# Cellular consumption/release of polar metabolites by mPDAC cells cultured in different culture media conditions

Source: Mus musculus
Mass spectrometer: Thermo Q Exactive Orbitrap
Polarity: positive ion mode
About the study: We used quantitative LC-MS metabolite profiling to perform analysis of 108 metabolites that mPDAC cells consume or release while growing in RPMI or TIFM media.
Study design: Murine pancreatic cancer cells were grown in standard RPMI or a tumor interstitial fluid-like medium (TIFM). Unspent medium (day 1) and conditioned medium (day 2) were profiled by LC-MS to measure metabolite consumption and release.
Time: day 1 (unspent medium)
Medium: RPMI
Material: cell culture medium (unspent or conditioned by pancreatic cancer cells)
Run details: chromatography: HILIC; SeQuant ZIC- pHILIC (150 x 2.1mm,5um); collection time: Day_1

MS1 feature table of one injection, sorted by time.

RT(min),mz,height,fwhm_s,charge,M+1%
1.90,644.646,4.5e5,14,-,-
1.90,98.840,4.4e5,12,-,-
1.90,168.775,4.3e5,12,-,-
1.90,184.731,4.2e5,22,-,-
1.90,162.562,3.9e5,9,-,-
1.90,91.744,3.8e5,15,-,-
1.90,221.040,3.7e5,23,-,-
1.90,136.105,3.7e5,15,-,-
1.90,224.322,3.6e5,9,-,-
1.90,271.430,3.6e5,7,-,-
1.90,384.584,3.5e5,21,-,-
1.90,516.391,3.4e5,10,-,-
1.90,264.964,3.3e5,8,-,-
1.90,287.220,3.2e5,27,-,-
1.90,97.533,3.2e5,20,-,-
1.90,165.625,3.1e5,19,-,-
1.90,107.608,3.0e5,24,-,-
1.90,360.175,2.8e5,8,-,-
1.90,74.234,2.6e5,8,-,-
1.92,408.369,6.1e5,10,-,-
1.92,865.322,5.9e5,10,-,-
1.92,553.936,5.8e5,8,-,-
1.92,646.662,5.4e5,13,-,-
1.92,333.300,5.3e5,16,-,-
1.92,350.418,5.2e5,20,-,-
1.92,92.482,4.5e5,17,-,-
1.92,758.569,4.5e5,15,-,-
1.92,830.687,4.5e5,22,-,-
1.92,379.239,4.3e5,9,-,-
1.92,192.272,4.2e5,21,-,-
1.92,469.814,4.0e5,13,-,-
1.92,899.614,3.9e5,12,-,-
1.92,176.483,3.5e5,19,-,-
1.92,423.999,3.5e5,12,-,-
1.92,746.600,3.3e5,12,-,-
1.92,98.846,3.2e5,7,-,-
1.92,93.019,3.1e5,8,-,-
1.92,98.002,3.0e5,23,-,-
1.92,92.304,2.9e5,19,-,-
1.92,113.241,2.8e5,5,-,-
1.92,133.820,2.8e5,5,-,-
1.92,119.963,2.7e5,12,-,-
1.94,422.289,5.9e5,20,-,-
1.94,464.336,5.8e5,15,-,-
1.94,159.492,5.0e5,23,-,-
1.94,648.467,4.9e5,15,-,-
1.94,135.080,4.5e5,6,-,-
1.94,784.723,4.5e5,27,-,-
1.94,91.297,4.5e5,17,-,-
1.94,586.852,4.4e5,17,-,-
1.94,70.494,4.1e5,9,-,-
1.94,121.251,3.9e5,13,-,-
1.94,79.288,3.9e5,24,-,-
1.94,144.157,3.7e5,17,-,-
1.94,256.781,3.5e5,20,-,-
1.94,90.412,3.3e5,12,-,-
1.94,108.151,3.0e5,20,-,-
1.96,855.586,6.4e5,14,-,-
1.96,534.448,5.6e5,18,-,-
1.96,706.590,5.5e5,15,-,-
1.96,159.613,4.8e5,10,-,-
1.96,650.542,4.8e5,17,-,-
1.96,908.258,4.8e5,9,-,-
1.96,464.316,4.5e5,13,-,-
1.96,767.653,4.4e5,16,-,-
1.96,92.079,4.3e5,23,-,-
1.96,373.310,3.5e5,15,-,-
1.96,87.298,3.0e5,14,-,-
1.96,237.908,2.9e5,19,-,-
1.96,82.647,2.4e5,15,-,-
1.98,756.664,6.3e5,23,-,-
1.98,119.086,6.2e5,7,-,-
1.98,729.589,5.9e5,17,-,-
1.98,728.585,5.9e5,19,-,-
1.98,838.630,5.6e5,18,-,-
1.98,424.364,5.5e5,22,-,-
1.98,668.306,5.4e5,10,-,-
1.98,662.500,4.7e5,22,-,-
1.98,341.306,4.6e5,28,-,-
1.98,762.592,4.1e5,19,-,-
1.98,570.458,4.1e5,19,-,-
1.98,88.741,4.1e5,23,-,-
1.98,360.180,4.1e5,21,-,-
1.98,104.427,3.6e5,15,-,-
1.98,115.618,3.5e5,24,-,-
1.98,109.809,3.1e5,8,-,-
1.98,211.764,3.0e5,23,-,-
1.98,128.709,2.8e5,22,-,-
1.98,669.548,2.8e5,21,-,-
2.00,672.559,5.2e5,15,-,-
2.00,701.559,4.8e5,9,-,-
2.00,175.095,4.2e5,17,-,-
2.00,250.888,3.6e5,26,-,-
2.00,119.328,3.5e5,19,-,-
2.00,299.259,3.5e5,16,-,-
2.00,94.785,3.2e5,24,-,-
2.00,303.290,3.1e5,26,-,-
2.02,275.259,5.8e5,20,-,-
2.02,135.081,5.5e5,16,-,-
2.02,769.505,5.4e5,13,-,-
2.02,427.304,5.0e5,24,-,-
2.02,395.357,4.9e5,15,-,-
2.02,319.285,4.0e5,7,-,-
2.02,460.271,3.2e5,20,-,-
2.02,121.900,3.2e5,12,-,-
2.02,734.570,3.1e5,9,-,-
2.02,411.559,3.1e5,14,-,-
2.02,345.264,2.8e5,20,-,-
2.02,89.217,2.6e5,5,-,-
2.04,119.086,6.2e5,10,-,-
2.04,356.353,5.0e5,23,-,-
2.04,798.737,4.4e5,14,-,-
2.04,813.684,4.2e5,14,-,-
2.04,421.318,3.8e5,13,-,-
2.04,159.495,3.4e5,8,-,-
2.04,149.338,3.3e5,24,-,-
2.05,570.357,5.9e5,21,-,-
2.05,546.357,5.7e5,22,-,-
2.05,76.508,3.5e5,16,-,-
2.05,397.294,3.4e5,13,-,-
2.05,104.427,2.2e5,12,-,-
2.07,638.211,6.3e5,16,-,-
2.07,357.301,5.8e5,12,-,-
2.07,686.636,5.7e5,16,-,-
2.07,327.253,3.8e5,21,-,-
2.07,742.472,3.4e5,10,-,-
2.07,88.810,2.5e5,9,-,-
2.07,395.818,2.3e5,7,-,-
2.09,799.536,3.4e5,21,-,-
2.09,381.341,3.1e5,16,-,-
2.09,923.730,3.0e5,7,-,-
2.09,79.622,2.6e5,10,-,-
2.09,693.536,2.5e5,20,-,-
2.09,388.197,2.5e5,12,-,-
2.09,746.598,2.5e5,15,-,-
2.09,109.809,2.5e5,15,-,-
2.11,790.548,6.7e5,22,1,47
2.11,510.356,2.0e5,22,-,-
2.13,288.254,5.5e5,13,-,-
2.13,501.371,5.1e5,19,-,-
2.13,382.301,3.1e5,9,-,-
2.13,724.510,2.7e5,12,-,-
2.13,387.311,2.5e5,9,-,-
2.13,412.311,2.3e5,14,-,-
2.13,414.310,2.2e5,14,-,-
2.13,660.161,2.1e5,20,-,-
2.13,77.302,1.9e5,12,-,-
2.13,661.106,1.8e5,7,-,-
2.15,420.202,4.2e5,14,-,-
2.15,572.372,4.0e5,18,-,-
2.15,548.444,3.0e5,13,-,-
2.15,271.432,2.1e5,8,-,-
2.17,330.337,3.7e5,13,-,-
2.17,373.311,3.6e5,12,-,-
2.17,468.309,3.4e5,20,-,-
2.17,424.121,2.9e5,9,-,-
2.17,481.320,2.9e5,23,-,-
2.17,436.197,2.8e5,12,-,-
2.17,188.494,1.8e5,9,-,-
2.17,518.406,1.7e5,18,-,-
2.19,498.348,2.4e5,13,-,-
2.19,217.108,2.2e5,11,-,-
2.19,545.425,2.0e5,14,-,-
2.19,836.617,2.0e5,11,-,-
2.19,216.328,1.7e5,12,-,-
2.19,700.627,1.6e5,22,-,-
2.19,395.815,1.5e5,11,-,-
2.21,568.341,5.4e5,23,-,-
2.21,456.447,3.4e5,32,-,-
2.21,272.186,2.6e5,8,-,-
2.21,335.106,2.3e5,7,-,-
2.21,91.409,2.0e5,11,-,-
2.21,224.326,1.9e5,6,-,-
2.21,458.236,1.8e5,16,-,-
2.21,408.369,1.6e5,13,-,-
2.23,818.580,4.3e5,36,-,-
2.23,251.128,3.2e5,9,-,-
2.23,82.514,2.4e5,11,-,-
2.23,482.325,2.1e5,15,-,-
2.23,405.415,2.0e5,30,-,-
2.23,200.165,1.8e5,16,-,-
2.23,203.148,1.7e5,13,-,-
2.23,508.341,1.6e5,22,-,-
2.25,157.170,3.3e5,37,-,-
2.25,251.186,2.5e5,12,-,-
2.25,547.360,2.1e5,7,-,-
2.25,564.360,2.0e5,9,-,-
2.25,234.134,1.8e5,6,-,-
2.25,452.396,1.8e5,14,-,-
2.27,451.289,6.0e5,37,-,-
2.27,453.288,5.3e5,40,-,-
2.27,300.290,1.5e5,15,-,-
2.27,159.611,1.5e5,17,-,-
2.27,183.107,1.3e5,8,-,-
2.29,476.307,4.4e5,14,1,38
2.29,230.248,1.9e5,14,-,-
2.31,472.277,1.4e5,9,-,-
2.31,772.612,1.4e5,13,-,-
2.33,748.592,5.5e5,14,1,35
2.33,371.327,3.9e5,19,-,-
